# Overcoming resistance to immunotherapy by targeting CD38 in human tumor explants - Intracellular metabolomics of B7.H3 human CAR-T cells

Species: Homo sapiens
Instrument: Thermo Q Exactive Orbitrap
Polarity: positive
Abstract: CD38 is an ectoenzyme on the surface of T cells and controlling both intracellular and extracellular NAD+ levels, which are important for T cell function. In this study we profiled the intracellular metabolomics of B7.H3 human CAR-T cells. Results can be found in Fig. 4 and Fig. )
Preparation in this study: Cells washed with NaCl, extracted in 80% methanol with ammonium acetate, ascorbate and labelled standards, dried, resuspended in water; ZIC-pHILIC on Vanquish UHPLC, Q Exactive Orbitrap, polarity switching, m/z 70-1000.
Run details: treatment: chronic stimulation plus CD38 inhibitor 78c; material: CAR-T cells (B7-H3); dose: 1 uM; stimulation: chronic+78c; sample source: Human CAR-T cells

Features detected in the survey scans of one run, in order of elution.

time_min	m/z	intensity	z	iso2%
4.34	137.082	2.1e6	-	-
4.34	151.098	1.8e6	-	-
4.34	111.092	1.3e6	-	-
4.34	149.083	1.2e6	-	-
4.34	126.103	1.1e6	-	-
4.34	123.067	1.0e6	-	-
4.34	179.094	1.0e6	-	-
4.34	193.109	9.4e5	-	-
4.34	206.103	8.1e5	-	-
4.34	180.074	8.1e5	-	-
4.34	139.098	8.1e5	-	-
4.34	192.087	8.0e5	-	-
4.34	128.082	7.0e5	-	-
4.34	180.024	6.6e5	-	-
4.34	189.114	6.1e5	-	-
4.34	127.039	5.9e5	-	-
4.34	176.093	5.5e5	-	-
4.34	209.104	3.5e5	-	-
4.34	331.131	3.5e5	-	-
4.34	244.119	3.3e5	-	-
4.34	210.044	3.1e5	-	-
4.34	124.051	2.9e5	-	-
4.34	152.119	2.7e5	-	-
4.34	228.124	2.7e5	-	-
4.34	123.092	2.2e5	-	-
4.36	180.105	5.9e5	-	-
4.36	290.124	4.5e5	-	-
4.36	164.056	3.0e5	-	-
4.36	327.130	2.5e5	-	-
4.38	168.066	1.7e6	-	-
4.38	107.061	1.1e6	-	-
4.38	144.079	6.8e5	-	-
4.38	169.109	4.9e5	-	-
4.38	85.028	3.6e5	-	-
4.38	198.186	2.3e5	-	-
4.38	183.088	2.2e5	-	-
4.40	137.059	4.9e5	-	-
4.40	108.056	2.2e5	-	-
4.42	180.081	2.1e6	-	-
4.44	180.112	4.4e5	-	-
4.44	84.045	4.1e5	-	-
4.44	187.089	2.9e5	-	-
4.44	223.119	2.6e5	-	-
4.44	242.100	2.5e5	-	-
4.44	120.056	2.2e5	-	-
4.46	187.072	1.1e6	-	-
4.46	220.143	7.7e5	-	-
4.46	218.148	4.5e5	-	-
4.48	217.082	1.4e6	-	-
4.48	218.128	6.8e5	-	-
4.48	199.072	6.4e5	-	-
4.48	87.092	6.3e5	-	-
4.48	200.103	3.9e5	-	-
4.48	282.109	3.6e5	-	-
4.48	159.077	2.3e5	-	-
4.50	261.108	9.6e5	-	-
4.50	184.109	9.3e5	-	-
4.50	167.093	7.0e5	-	-
4.50	165.077	5.8e5	-	-
4.50	259.130	3.6e5	-	-
4.50	190.071	3.0e5	-	-
4.50	229.120	2.8e5	-	-
4.50	130.098	2.6e5	-	-
4.52	204.087	1.7e6	-	-
4.52	115.087	1.7e6	-	-
4.52	97.076	1.6e6	-	-
4.52	148.087	7.9e5	-	-
4.52	164.082	7.7e5	-	-
4.52	102.066	4.5e5	-	-
4.52	310.130	3.2e5	-	-
4.52	84.056	2.5e5	-	-
4.52	320.098	2.5e5	-	-
4.52	182.129	2.3e5	-	-
4.52	89.071	2.2e5	-	-
4.52	198.124	2.1e5	-	-
4.54	403.135	2.9e5	-	-
4.54	218.125	2.9e5	-	-
4.54	164.119	2.7e5	-	-
4.54	287.124	2.2e5	-	-
4.56	141.066	2.1e6	1	-
4.56	281.114	3.8e5	-	-
4.56	160.043	2.2e5	-	-
4.58	173.092	1.7e6	1	-
4.58	153.114	6.5e5	-	-
4.58	219.137	3.7e5	-	-
4.58	168.150	3.1e5	-	-
4.58	159.066	2.2e5	-	-
4.60	328.140	5.9e5	-	-
4.60	468.136	4.5e5	-	-
4.60	166.073	4.1e5	-	-
4.60	85.028	3.7e5	-	-
4.60	328.173	2.4e5	-	-
4.61	111.056	1.3e6	-	-
4.61	352.064	9.8e5	-	-
4.61	118.082	7.8e5	-	-
4.61	116.079	4.5e5	-	-
4.61	233.163	4.5e5	-	-
4.61	243.050	2.5e5	-	-
4.61	113.024	2.3e5	-	-
4.61	500.152	2.1e5	-	-
4.63	402.115	1.7e6	1	-
4.63	327.012	1.6e6	1	-
4.63	271.045	5.5e5	-	-
4.63	139.067	5.4e5	-	-
4.63	252.098	3.5e5	-	-
4.63	256.130	2.9e5	-	-
4.63	333.020	2.2e5	-	-
4.65	334.114	1.1e6	1	-
4.65	115.063	6.1e5	-	-
4.65	117.082	5.9e5	-	-
4.65	230.145	5.7e5	-	-
4.65	117.090	5.7e5	-	-
4.65	393.123	3.0e5	-	-
4.65	599.086	2.1e5	-	-
4.65	216.106	2.1e5	-	-
4.67	128.034	1.3e6	-	-
4.67	136.049	2.7e5	-	-
4.67	117.080	2.1e5	-	-
4.69	226.083	2.3e5	-	-
4.71	300.069	5.4e5	-	-
4.71	193.084	2.5e5	-	-
4.71	208.120	2.5e5	-	-
4.73	98.071	2.0e6	-	-
4.73	151.098	8.6e5	-	-
4.73	179.093	6.5e5	-	-
4.73	169.134	4.4e5	-	-
4.73	114.069	4.1e5	-	-
4.73	237.087	3.9e5	-	-
4.73	306.082	3.0e5	-	-
4.75	103.087	1.4e6	-	-
4.75	162.113	8.0e5	-	-
4.75	128.082	5.4e5	-	-
4.75	279.091	4.0e5	-	-
4.75	255.109	2.5e5	-	-
4.75	305.077	2.2e5	-	-
4.77	392.119	1.8e6	-	-
4.77	241.155	1.6e6	1	-
4.77	245.114	1.4e6	-	-
4.77	309.127	7.9e5	-	-
4.77	251.096	4.6e5	-	-
4.77	289.069	4.5e5	-	-
4.77	209.060	2.9e5	-	-
4.77	235.069	2.7e5	-	-
4.77	292.064	2.3e5	-	-
4.77	211.072	2.1e5	-	-
4.79	146.118	6.6e5	-	-
4.79	245.096	3.7e5	-	-
4.83	436.109	1.6e6	1	-
4.83	155.045	1.1e6	-	-
4.83	278.114	8.5e5	1	-
4.83	463.159	6.9e5	-	-
4.83	375.099	6.2e5	-	-
4.83	338.342	3.2e5	-	-
4.83	419.317	2.2e5	-	-
4.83	246.117	2.2e5	-	-
4.85	229.155	5.9e5	-	-
4.85	166.079	2.8e5	-	-
4.85	176.051	2.1e5	-	-
4.87	140.080	8.3e5	-	-
4.87	176.106	7.1e5	-	-
4.87	199.117	5.8e5	-	-
4.87	144.081	4.0e5	-	-
4.87	172.107	3.9e5	-	-
4.87	131.049	2.9e5	-	-
4.89	103.054	1.2e6	-	-
4.89	152.108	1.0e6	-	-
4.89	158.090	8.8e5	-	-
4.89	217.140	5.5e5	-	-
4.89	248.151	3.5e5	-	-
4.89	174.107	3.1e5	-	-
4.89	107.049	2.4e5	-	-
4.89	210.051	2.2e5	-	-
4.90	118.065	9.8e5	-	-
4.90	146.082	7.2e5	-	-
4.90	114.073	6.9e5	-	-
4.90	128.107	5.9e5	-	-
4.90	149.060	3.4e5	-	-
4.90	220.077	2.9e5	-	-
4.90	218.212	2.4e5	-	-
4.92	208.120	3.4e5	-	-
4.92	190.087	3.1e5	-	-
4.92	151.061	2.4e5	-	-
4.94	113.071	1.5e6	-	-
4.94	169.085	5.4e5	-	-
4.94	158.045	4.4e5	-	-
4.94	414.246	4.2e5	-	-
4.94	176.104	3.3e5	-	-
4.94	154.045	2.6e5	-	-
4.94	166.080	2.6e5	-	-
4.96	285.072	3.4e5	-	-
4.96	120.085	3.2e5	-	-
4.96	416.214	2.2e5	-	-
4.96	178.087	2.1e5	-	-
5.00	287.088	1.7e6	1	-
5.00	113.035	3.8e5	-	-
5.00	347.078	2.8e5	-	-
5.00	310.114	2.3e5	-	-
5.02	291.082	2.5e5	-	-
5.04	242.114	1.4e6	-	-
5.04	85.076	1.1e6	-	-
